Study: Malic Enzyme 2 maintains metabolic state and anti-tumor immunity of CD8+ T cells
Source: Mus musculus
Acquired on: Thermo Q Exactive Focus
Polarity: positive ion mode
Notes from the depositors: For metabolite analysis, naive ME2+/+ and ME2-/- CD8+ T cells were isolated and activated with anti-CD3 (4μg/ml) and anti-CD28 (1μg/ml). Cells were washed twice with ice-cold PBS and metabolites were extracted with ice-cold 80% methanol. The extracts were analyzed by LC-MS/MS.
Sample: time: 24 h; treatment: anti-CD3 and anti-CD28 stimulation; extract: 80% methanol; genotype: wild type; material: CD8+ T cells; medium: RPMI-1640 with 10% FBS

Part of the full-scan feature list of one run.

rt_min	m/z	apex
20.01	98.975	1.9e6
20.01	144.033	4.9e5
20.06	125.025	1.6e5
20.09	196.918	1.5e5
20.16	166.052	3.2e5
20.16	166.054	1.6e5
20.18	143.038	1.6e5
20.18	404.236	1.3e5
20.21	124.024	9.4e5
20.23	184.046	1.8e6
20.23	217.107	4.8e5
20.23	201.026	2.1e5
20.33	217.107	4.5e5
20.44	217.107	4.5e5
20.52	98.071	6.9e5
20.64	185.046	2.7e5
20.65	217.107	4.5e5
20.70	160.046	5.5e5
20.79	158.997	8.3e5
20.80	184.046	1.9e6
20.83	217.107	5.1e5
20.88	202.056	8.1e5
20.90	135.081	1.5e6
20.90	73.076	1.9e5
20.96	343.145	1.5e6
20.96	685.283	4.3e5
20.97	177.007	1.3e6
20.99	185.049	1.5e5
21.00	186.043	3.0e5
21.02	217.107	4.9e5
21.08	184.045	1.9e6
21.09	146.918	1.3e5
21.14	179.040	3.0e5
21.22	161.029	4.9e5
21.23	114.091	1.5e6
21.29	221.033	2.6e5
21.31	217.107	5.4e5
21.37	217.107	5.2e5
21.37	219.018	3.8e5
21.46	88.076	1.5e6
21.47	217.107	5.3e5
21.49	221.051	1.3e5
21.54	119.086	1.7e6
21.54	87.092	2.0e5
21.57	195.018	2.7e5
21.63	142.035	1.9e6
21.66	135.080	2.1e6
21.69	98.071	5.8e5
21.69	73.076	2.2e5
21.70	158.012	2.3e6
21.70	173.081	1.7e5
21.72	200.023	1.9e6
21.72	217.107	5.1e5
21.73	203.040	1.4e5
21.81	217.107	4.9e5
21.82	237.028	2.0e5
21.85	115.039	1.2e5
21.90	142.035	1.7e6
21.98	119.086	1.9e6
21.99	217.107	5.3e5
22.02	98.071	6.0e5
22.02	72.068	1.2e5
22.04	219.000	1.4e5
22.05	119.085	1.9e6
22.05	88.076	1.6e6
22.13	217.107	5.0e5
22.16	88.076	1.7e6
22.17	119.085	1.9e6
22.17	237.010	4.6e5
22.26	217.107	5.4e5
22.28	119.085	2.0e6
22.28	254.975	3.3e5
22.30	127.087	1.2e5
22.40	217.107	4.6e5
22.42	119.086	2.1e6
22.51	463.146	1.7e5
22.58	119.086	1.8e6
22.63	158.012	1.8e6
22.63	772.274	1.6e5
22.65	217.107	5.3e5
22.68	161.029	2.9e5
22.71	119.086	2.0e6
22.74	217.107	5.1e5
22.75	282.048	1.5e5
22.78	214.090	1.7e6
22.81	240.001	5.0e5
22.83	171.102	1.5e5
22.87	429.089	1.4e5
23.00	72.081	1.8e6
23.00	114.091	1.6e6
23.00	316.979	3.4e5
23.00	283.045	1.2e5
23.01	158.012	1.8e6
23.01	462.147	5.1e5
23.04	217.107	4.7e5
23.12	135.102	1.4e5
23.15	220.991	1.4e5
23.16	161.029	3.2e5
23.16	107.070	2.6e5
23.24	119.086	2.0e6
23.25	288.196	6.0e5
23.25	161.029	3.4e5
23.32	88.076	1.6e6
23.38	161.029	2.6e5
23.45	88.076	1.6e6
23.47	119.086	2.1e6
23.48	161.029	2.4e5
23.53	73.076	2.2e5
23.54	119.086	2.0e6
23.57	287.222	3.8e5
23.62	119.085	1.9e6
23.64	698.255	1.2e5
23.70	113.060	1.1e5
23.73	88.076	1.6e6
23.73	115.039	1.2e5
23.74	217.107	5.1e5
23.74	195.065	4.5e5
23.79	161.029	2.2e5
23.79	136.112	2.1e5
23.83	217.107	5.1e5
23.88	119.085	1.9e6
23.89	185.117	1.1e5
23.92	217.107	4.7e5
23.96	98.071	6.6e5
23.96	100.063	1.1e5
23.99	161.029	2.4e5
23.99	240.005	1.6e5
24.02	119.086	2.1e6
24.03	176.998	1.7e5
24.14	119.086	2.0e6
24.18	73.076	2.8e5
24.21	161.029	2.2e5
24.31	217.107	4.7e5
24.31	158.027	2.0e5
24.34	146.118	1.3e5
24.34	72.068	1.2e5
24.43	119.086	2.2e6
24.43	161.029	2.3e5
24.44	538.162	1.7e5
24.55	217.107	4.9e5
24.61	161.029	2.2e5
24.62	445.120	3.9e5
24.73	217.107	5.3e5
24.73	159.113	1.3e5
24.82	161.060	2.6e5
24.82	164.995	2.0e5
24.85	263.038	2.1e5
24.85	359.025	1.8e5
24.88	240.998	3.5e5
24.88	242.973	1.4e5
24.88	446.120	1.2e5
24.93	281.048	1.6e6
24.94	145.097	1.9e5
24.99	299.058	1.6e5
24.99	141.091	1.5e5
25.00	217.107	5.1e5
25.00	107.967	2.4e5
25.00	120.089	2.4e5
25.00	223.064	1.3e5
25.02	214.090	1.8e6
25.02	143.014	5.3e5
25.02	162.024	4.3e5
25.02	87.044	4.1e5
25.03	74.060	8.1e5
25.03	208.991	7.9e5
25.03	85.076	7.7e5
25.03	199.169	6.0e5
25.03	101.071	4.5e5
25.03	87.092	4.5e5
25.03	75.055	4.4e5
25.03	304.248	4.1e5
25.03	111.117	3.5e5
25.03	119.082	3.5e5
25.03	101.060	2.7e5
25.03	103.087	2.2e5
25.03	95.049	2.1e5
25.03	156.077	1.9e5
25.03	102.055	1.6e5
25.03	183.102	1.6e5
25.03	289.199	1.5e5
25.03	99.055	1.4e5
25.03	501.199	1.2e5
25.03	464.143	1.2e5
25.03	111.092	1.2e5
25.03	97.065	1.1e5
25.05	98.071	1.7e6
25.05	89.071	8.8e5
25.05	166.086	5.4e5
25.05	73.076	4.7e5
25.05	100.076	4.3e5
25.05	318.939	4.3e5
25.05	274.051	3.8e5
25.05	179.070	3.2e5
25.05	120.081	3.1e5
25.05	957.226	2.4e5
25.05	72.068	2.3e5
25.05	100.063	2.3e5
25.05	72.044	2.2e5
25.05	87.055	1.7e5
25.05	240.961	1.3e5
